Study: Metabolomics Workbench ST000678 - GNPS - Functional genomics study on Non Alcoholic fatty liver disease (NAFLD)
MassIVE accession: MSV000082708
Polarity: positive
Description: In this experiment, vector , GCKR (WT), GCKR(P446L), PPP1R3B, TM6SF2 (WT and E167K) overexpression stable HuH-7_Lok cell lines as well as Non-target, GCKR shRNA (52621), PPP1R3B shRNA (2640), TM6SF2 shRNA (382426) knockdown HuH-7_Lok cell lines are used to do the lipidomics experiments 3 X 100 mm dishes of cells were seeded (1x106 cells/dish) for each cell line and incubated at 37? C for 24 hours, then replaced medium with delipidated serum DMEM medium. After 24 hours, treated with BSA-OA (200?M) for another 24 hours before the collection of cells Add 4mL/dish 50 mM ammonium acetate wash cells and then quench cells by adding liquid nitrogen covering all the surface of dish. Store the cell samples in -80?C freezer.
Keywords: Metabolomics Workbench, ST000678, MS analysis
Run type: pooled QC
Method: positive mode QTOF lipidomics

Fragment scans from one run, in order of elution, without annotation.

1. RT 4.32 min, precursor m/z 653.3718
653.3743: 100, 59.0623: 5, 594.4568: 4, 220.0965: 2, 447.1765: 2,
651.2454: 2, 617.4280: 2, 594.4327: 2, 636.4376: 1, 593.2478: 1,
567.5028: 1, 301.1407: 1, 413.2592: 1, 289.2480: 1, 593.3561: 1,
470.4248: 1

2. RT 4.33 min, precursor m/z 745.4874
745.4832: 100, 219.1747: 28, 728.4781: 3, 429.3761: 2, 184.0696: 2,
728.4465: 2, 727.4773: 2, 416.1810: 2, 163.1145: 1, 671.5080: 1,
634.0836: 1, 203.1435: 1, 506.3934: 1, 685.1846: 1, 163.1037: 1

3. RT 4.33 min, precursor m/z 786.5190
786.5236: 100, 768.5593: 61, 184.0753: 18, 701.4323: 10, 726.2825: 5,
645.4783: 5, 332.1606: 3, 691.1791: 2, 733.5524: 1, 725.1665: 1

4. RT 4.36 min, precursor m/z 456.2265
439.1992: 100, 415.2701: 79, 439.3846: 66, 168.9419: 64, 214.9493: 55,
389.3405: 54, 421.4013: 41, 196.9408: 37, 327.0770: 36, 138.9344: 35,
407.3509: 30, 414.2703: 29, 361.3358: 23, 439.3250: 17, 415.2829: 16,
439.3728: 16, 396.2775: 16, 319.2326: 14

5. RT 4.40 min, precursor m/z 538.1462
223.0630: 100, 281.0500: 89, 521.1191: 50, 538.1450: 49, 207.0311: 40,
299.0622: 19, 297.0821: 12, 503.1102: 10, 415.0401: 4

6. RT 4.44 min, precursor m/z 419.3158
419.3186: 100, 149.0228: 44, 275.1614: 16, 293.1749: 15, 71.0863: 11,
127.1471: 8, 85.1029: 7, 167.0336: 6, 71.0959: 2, 57.0763: 2,
342.1841: 2, 378.1341: 1, 197.0119: 1, 341.1523: 1, 231.0716: 1

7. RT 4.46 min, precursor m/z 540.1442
540.1456: 100, 283.0482: 68, 523.1178: 56, 223.0641: 48, 225.0631: 47,
281.0523: 40, 282.0482: 30, 207.0330: 24, 224.0657: 19, 299.0787: 17,
209.0314: 12, 505.1119: 12, 297.0809: 8, 417.0425: 7, 298.0875: 6,
343.0097: 6, 301.0612: 6, 355.0727: 5

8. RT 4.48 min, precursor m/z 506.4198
506.4220: 100, 88.1120: 38, 489.3078: 31, 433.2528: 8, 489.3299: 8,
401.9898: 7, 177.1242: 6, 297.2740: 6, 116.1465: 6, 489.4376: 6,
488.3983: 6, 489.3642: 3, 470.3720: 3, 360.3171: 3, 377.1936: 3,
149.0238: 2, 177.1372: 2, 219.1776: 2

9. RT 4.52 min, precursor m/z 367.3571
88.1127: 100, 89.1154: 35, 322.3128: 9, 335.3220: 4, 88.0745: 4,
89.0676: 4, 349.3143: 3, 349.3499: 3, 322.3336: 2

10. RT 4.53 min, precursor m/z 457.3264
457.3246: 100, 397.2907: 22, 440.3622: 8, 422.3620: 4, 173.0421: 4,
88.1164: 4, 408.3572: 3, 440.3861: 3, 440.4215: 3, 285.1579: 2,
59.0639: 2, 440.3372: 2, 416.2648: 2, 390.3440: 2, 323.2224: 2,
285.1758: 2, 105.0681: 1

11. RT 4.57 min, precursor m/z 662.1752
489.0547: 100, 400.9838: 80, 477.0510: 28, 662.1761: 21, 555.0926: 16,
567.0991: 10, 551.0879: 8, 539.0646: 8, 326.9611: 7, 147.0611: 7,
551.0583: 7, 163.1106: 6, 477.0323: 6, 135.0601: 4, 551.0188: 3,
538.9684: 3, 388.9744: 2, 135.0705: 2

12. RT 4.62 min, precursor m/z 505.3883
505.3947: 100, 445.3614: 17, 417.3593: 11, 445.3837: 8, 487.3895: 6,
427.3568: 5, 417.3803: 5, 385.3313: 4, 249.1979: 3, 473.4241: 3,
207.1430: 3, 319.2695: 3, 403.3426: 3, 403.3610: 3, 151.0708: 3,
221.1521: 2, 277.1909: 2, 463.3850: 2

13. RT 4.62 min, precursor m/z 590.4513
573.3969: 100, 133.0853: 18, 291.2192: 15, 531.3841: 13, 315.1975: 10,
291.2400: 10, 177.1098: 8, 588.5449: 5, 124.9960: 4

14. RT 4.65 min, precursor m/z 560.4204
560.4232: 100, 88.1150: 13, 525.4100: 6, 287.1419: 4, 543.4136: 3,
383.3270: 3, 59.0620: 2, 355.3035: 1

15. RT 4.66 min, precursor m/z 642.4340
625.3215: 100, 625.4128: 59, 642.4387: 54, 505.3506: 32, 385.2976: 20,
487.3450: 19, 119.0853: 11, 512.2051: 8, 239.2328: 7, 513.2002: 7,
569.2524: 6, 568.2437: 5, 624.3522: 4, 568.2683: 4, 512.1700: 4,
625.5115: 3, 272.2132: 3, 511.1884: 3

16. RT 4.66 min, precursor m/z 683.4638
623.3160: 100, 624.4350: 18, 567.2557: 16, 511.1920: 15, 622.3168: 13,
500.4407: 12, 510.1948: 8, 566.2549: 6, 621.3274: 4, 643.3063: 3,
336.1803: 2, 280.1198: 2, 279.1134: 2

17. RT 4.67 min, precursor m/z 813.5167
595.3503: 100, 377.1842: 98, 795.5672: 56, 219.1725: 55, 184.0726: 23,
757.4631: 23, 757.4370: 19, 795.5939: 18, 248.1591: 16, 539.2701: 15,
643.2895: 12, 185.0797: 11, 701.3889: 10, 359.1729: 7, 539.3037: 6

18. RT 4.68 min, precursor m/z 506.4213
489.3033: 100, 506.4254: 87, 88.1114: 86, 418.3701: 67, 377.1853: 52,
446.3537: 35, 446.3768: 34, 433.2527: 32, 404.3644: 27, 321.1287: 22,
489.4401: 18, 207.1379: 18, 433.2722: 17, 429.2420: 17, 417.3712: 17,
471.2167: 13, 211.1438: 12, 471.3392: 4

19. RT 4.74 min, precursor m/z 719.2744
719.2768: 100, 184.0743: 11, 659.2568: 3, 701.5671: 1, 441.3028: 1,
99.0918: 1, 367.1119: 1, 391.1414: 1, 325.0894: 1, 716.9675: 1,
677.2734: 1

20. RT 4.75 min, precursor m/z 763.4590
143.1536: 100, 763.4606: 73, 703.2955: 27, 143.1172: 11, 643.2965: 9,
621.3228: 4, 728.1617: 4, 722.2360: 3, 622.4725: 2, 429.0779: 2

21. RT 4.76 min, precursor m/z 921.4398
643.2934: 100, 921.4452: 58, 301.1398: 16

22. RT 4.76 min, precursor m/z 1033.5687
1033.5735: 100, 643.2924: 72, 413.2657: 42, 621.3137: 2

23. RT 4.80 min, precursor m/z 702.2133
702.2155: 100, 371.1029: 95, 355.0714: 86, 429.0904: 72, 445.1219: 70,
341.0192: 39, 667.1786: 27, 281.0519: 26, 223.0639: 23, 297.0833: 17,
266.9998: 16, 519.1400: 7, 315.0930: 6, 207.0327: 6, 685.1897: 5,
651.1472: 4, 463.1308: 4, 503.1086: 4

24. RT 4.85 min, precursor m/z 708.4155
708.4171: 100, 88.1130: 13, 706.1550: 1

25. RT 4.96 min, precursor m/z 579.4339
301.1417: 100, 579.4406: 14, 562.4810: 8, 487.3942: 6, 487.3703: 3,
546.4434: 3, 544.4965: 2, 544.4722: 2

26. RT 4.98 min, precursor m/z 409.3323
149.0224: 100, 392.2864: 96, 409.3304: 59, 150.0262: 40, 280.1673: 22,
167.0319: 21, 325.1260: 15, 391.3551: 15, 391.3041: 9, 179.1054: 6,
168.0404: 5, 377.3282: 5, 377.3521: 5, 326.2123: 5, 279.1505: 5,
71.0896: 4, 131.1175: 4, 391.3700: 4

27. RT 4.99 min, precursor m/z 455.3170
455.3145: 100, 414.2704: 72, 413.2625: 7, 438.4528: 4, 301.1537: 4,
102.1269: 2, 405.3771: 2

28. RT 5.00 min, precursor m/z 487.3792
487.3739: 100, 445.3786: 12, 427.3515: 11, 427.3667: 10, 375.2050: 8,
469.3632: 6, 445.3535: 5, 203.1058: 4, 245.1455: 4, 151.0752: 4,
231.1339: 3, 301.1512: 3, 438.4144: 3, 431.2704: 3, 165.0900: 2,
97.0755: 2, 263.0762: 2, 431.2537: 2

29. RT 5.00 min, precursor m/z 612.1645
612.1674: 100, 281.0492: 58, 355.0724: 57, 595.1403: 33, 297.0795: 31,
371.0973: 22, 223.0638: 14, 299.0610: 8, 267.0011: 6, 207.0282: 6,
487.0672: 4, 428.9632: 3, 373.0640: 3, 373.0870: 3, 297.0294: 2,
267.0204: 2, 457.0311: 2, 373.0730: 2

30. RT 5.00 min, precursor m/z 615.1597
374.1061: 100, 281.0485: 42, 300.0766: 25, 372.0982: 21, 302.0615: 19,
299.0811: 18, 282.0562: 18, 598.1592: 17, 337.1066: 13, 207.0356: 10,
598.1264: 9, 356.0777: 7, 223.0559: 5

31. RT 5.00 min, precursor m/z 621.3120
621.3109: 100, 509.1875: 18, 565.2431: 12, 453.1248: 4, 335.1761: 3,
271.2014: 2, 223.0493: 2, 279.1108: 2, 526.8987: 1, 433.1609: 1,
561.3736: 1, 377.0931: 1, 215.1358: 1, 279.1243: 1, 526.2245: 1,
241.1907: 1, 561.3479: 1, 397.0684: 1

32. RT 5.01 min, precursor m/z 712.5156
712.5103: 100, 433.3651: 12, 88.1131: 7, 59.0624: 6

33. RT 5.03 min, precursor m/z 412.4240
395.3868: 100, 412.4196: 86, 395.4070: 27, 377.3684: 26, 59.0638: 23,
363.3416: 18, 395.3347: 10, 109.0990: 6, 83.0864: 5, 97.1016: 3

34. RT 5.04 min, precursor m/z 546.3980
546.4040: 100, 529.3937: 18, 529.3641: 11, 428.3625: 11, 291.2331: 8,
176.0798: 1

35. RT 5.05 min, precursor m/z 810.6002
752.5240: 100, 792.5914: 57, 184.0711: 21, 775.5056: 8, 750.4782: 8,
793.5305: 5, 792.6483: 4, 775.4763: 4, 750.4555: 2, 749.4665: 2

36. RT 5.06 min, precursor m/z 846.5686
846.5627: 100, 787.4871: 14, 829.5063: 12, 663.5007: 7, 717.3798: 2,
829.5588: 2, 773.4431: 2, 219.1765: 1, 638.4598: 1, 184.0705: 1,
456.3156: 1, 786.4377: 1, 413.2690: 1, 786.4895: 1, 828.5854: 1,
281.0542: 1, 698.5257: 1, 414.2654: 1

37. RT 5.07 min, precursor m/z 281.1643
151.0281: 100, 150.0264: 80, 149.0233: 54, 281.1657: 36, 207.0928: 26,
122.0312: 9, 206.0837: 4, 205.0884: 3, 123.0290: 3, 206.1041: 3,
121.0299: 2

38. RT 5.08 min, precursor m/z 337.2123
59.0629: 100, 337.2125: 50

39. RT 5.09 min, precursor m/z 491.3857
491.3816: 100, 59.0631: 19, 474.2854: 10, 101.1055: 7, 100.1171: 3

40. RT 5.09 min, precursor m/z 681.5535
681.5508: 100, 622.4776: 28, 498.4858: 15, 621.3055: 7, 474.4689: 3,
664.4654: 2, 492.4777: 2, 468.4760: 2, 509.1897: 1, 509.2074: 1,
509.1703: 1, 565.2521: 1, 639.3174: 1, 565.2288: 1

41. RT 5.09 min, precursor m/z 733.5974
675.5436: 100, 184.0728: 22, 733.5898: 20

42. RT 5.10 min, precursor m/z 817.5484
817.5452: 100, 688.3973: 34, 744.4539: 15, 800.5223: 11, 219.1736: 11,
526.2864: 9, 632.3277: 6, 470.2258: 5, 697.5220: 4, 163.1102: 3,
744.4930: 3, 364.1871: 3, 713.4786: 3, 475.2619: 2, 638.4643: 2,
576.2800: 2, 757.5765: 1, 503.2950: 1

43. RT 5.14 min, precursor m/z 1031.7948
1031.7803: 100, 697.5269: 24, 837.4771: 9, 644.3353: 6, 694.5299: 5,
698.5474: 3, 638.4517: 3

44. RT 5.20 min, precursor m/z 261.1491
98.9789: 100, 159.0262: 97, 226.1693: 58, 98.9720: 19

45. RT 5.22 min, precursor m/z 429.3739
165.0897: 100, 429.3728: 56, 205.1287: 5, 137.0939: 4, 380.3598: 4,
338.3550: 3, 179.1032: 3, 205.1191: 3, 412.3716: 3, 412.3945: 3

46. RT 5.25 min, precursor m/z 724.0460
664.4702: 100, 540.4745: 72, 665.4718: 24, 724.0452: 15, 541.4845: 11,
500.4846: 2

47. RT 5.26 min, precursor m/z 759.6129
701.5612: 100, 759.6129: 21, 184.0723: 20

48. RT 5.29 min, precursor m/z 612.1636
281.0506: 100, 355.0709: 85, 612.1667: 84, 297.0831: 68, 595.1365: 30,
223.0631: 25, 207.0316: 13, 373.0801: 10, 299.0604: 10, 267.0017: 6,
371.1040: 6, 265.0221: 3

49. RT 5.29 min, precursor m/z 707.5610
707.5685: 100, 648.4955: 23, 524.5009: 11, 494.4872: 3, 429.2499: 2,
500.4806: 1, 429.2192: 1, 184.0764: 1, 492.4810: 1

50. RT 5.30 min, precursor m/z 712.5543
712.5452: 100, 701.5609: 46, 184.0736: 14, 653.4705: 13, 664.4714: 11,
540.4774: 10, 528.4883: 2, 434.3549: 2, 503.1122: 2, 523.4719: 2,
663.5732: 2, 529.4782: 1, 529.5043: 1, 695.5556: 1, 529.4619: 1,
519.4679: 1, 695.4667: 1, 695.4915: 1

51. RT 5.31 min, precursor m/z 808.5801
808.5798: 100, 723.5422: 20, 790.5768: 15, 184.0736: 8, 790.5402: 4,
790.6257: 3, 663.4936: 3, 540.4788: 3, 664.4547: 3, 749.5027: 3,
726.5267: 2, 649.5286: 1, 652.4438: 1, 625.5385: 1, 623.5015: 1,
746.5729: 1, 726.5587: 1, 625.4979: 1

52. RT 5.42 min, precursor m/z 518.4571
518.4543: 100, 88.1130: 28, 431.3480: 18, 381.2979: 8, 159.0602: 8,
431.3718: 3, 59.0660: 3, 102.1274: 1

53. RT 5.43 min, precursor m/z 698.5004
698.5021: 100, 653.4359: 14, 653.4580: 10, 638.1547: 9, 616.4772: 8,
119.0854: 8, 559.4006: 3, 653.3968: 2, 475.3008: 2, 559.3810: 1,
656.1886: 1, 475.2793: 1

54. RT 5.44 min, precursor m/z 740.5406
740.5406: 100, 652.4582: 11, 711.5281: 10, 711.5666: 8, 88.1123: 7,
681.4547: 3, 528.4918: 3, 184.0778: 2, 723.5485: 2, 722.5115: 1,
681.4299: 1, 528.4713: 1

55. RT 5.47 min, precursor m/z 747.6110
689.5603: 100, 747.6088: 30, 301.1407: 26, 184.0731: 20, 469.3604: 20

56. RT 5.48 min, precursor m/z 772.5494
772.5465: 100, 712.5407: 13, 184.0729: 10, 653.4588: 4, 737.4965: 1

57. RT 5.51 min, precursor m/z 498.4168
463.3807: 100, 165.0890: 60, 498.4157: 36, 211.0962: 29, 193.0872: 20,
481.4119: 13, 463.4403: 9, 445.4315: 7, 463.4609: 6, 481.4573: 5,
372.9710: 5, 449.3901: 3, 431.3826: 3, 137.0978: 3, 344.9336: 3,
121.0994: 2

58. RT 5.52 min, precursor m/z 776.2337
776.2334: 100, 371.1019: 69, 355.0706: 58, 445.1212: 41, 429.0901: 36,
741.1974: 32, 281.0514: 28, 503.1079: 28, 341.0186: 23, 297.0824: 11,
519.1415: 11, 223.0631: 10, 266.9990: 10, 389.1124: 6, 415.0377: 5,
207.0316: 3, 725.1672: 2, 221.0829: 2

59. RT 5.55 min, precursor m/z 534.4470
534.4415: 100, 439.1346: 36, 88.1131: 30, 411.1031: 15, 165.0884: 15,
475.3004: 4, 106.0861: 2

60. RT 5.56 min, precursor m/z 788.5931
730.5398: 100, 788.5911: 31, 184.0725: 10, 599.5032: 3
